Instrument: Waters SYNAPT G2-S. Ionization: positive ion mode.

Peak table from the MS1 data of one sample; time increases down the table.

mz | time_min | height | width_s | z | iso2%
363.928 | 10.90 | 2.1e2 | 56 | - | -
267.120 | 10.90 | 2.1e2 | 39 | - | -
313.215 | 10.90 | 2.0e2 | 28 | - | -
412.851 | 10.90 | 1.7e2 | 36 | - | -
447.902 | 10.96 | 4.6e2 | 103 | - | -
251.126 | 10.96 | 4.1e2 | 123 | - | -
262.114 | 10.96 | 4.0e2 | 28 | - | -
265.142 | 10.96 | 3.4e2 | 64 | - | -
582.862 | 10.96 | 3.3e2 | 98 | - | -
307.153 | 10.96 | 3.0e2 | 32 | - | -
368.426 | 10.96 | 2.6e2 | 56 | - | -
177.140 | 10.96 | 2.1e2 | 28 | - | -
663.452 | 10.96 | 1.5e2 | 28 | - | -
582.403 | 11.04 | 1.3e3 | 13 | - | -
566.888 | 11.04 | 7.2e2 | 47 | - | -
151.124 | 11.04 | 4.2e2 | 115 | - | -
310.915 | 11.04 | 3.9e2 | 23 | - | -
136.077 | 11.04 | 2.3e2 | 47 | - | -
429.315 | 11.04 | 2.3e2 | 39 | - | -
242.926 | 11.09 | 1.6e3 | 175 | - | -
702.865 | 11.09 | 4.5e2 | 72 | - | -
579.923 | 11.09 | 4.4e2 | 16 | - | -
172.113 | 11.09 | 3.1e2 | 23 | - | -
708.805 | 11.09 | 2.7e2 | 70 | - | -
181.135 | 11.09 | 2.6e2 | 39 | - | -
776.796 | 11.09 | 2.3e2 | 60 | - | -
650.848 | 11.09 | 2.1e2 | 28 | - | -
420.884 | 11.17 | 1.0e3 | 211 | - | -
457.272 | 11.17 | 8.3e2 | 24 | - | -
125.108 | 11.17 | 6.2e2 | 150 | - | -
270.978 | 11.17 | 5.7e2 | 190 | - | -
130.066 | 11.17 | 5.0e2 | 111 | - | -
273.131 | 11.17 | 3.4e2 | 39 | - | -
179.118 | 11.17 | 3.2e2 | 194 | - | -
283.224 | 11.17 | 3.1e2 | 64 | - | -
130.160 | 11.17 | 3.0e2 | 183 | - | -
137.071 | 11.17 | 2.9e2 | 28 | - | -
556.857 | 11.17 | 2.7e2 | 88 | - | -
134.097 | 11.17 | 2.6e2 | 143 | - | -
280.096 | 11.17 | 2.5e2 | 28 | - | -
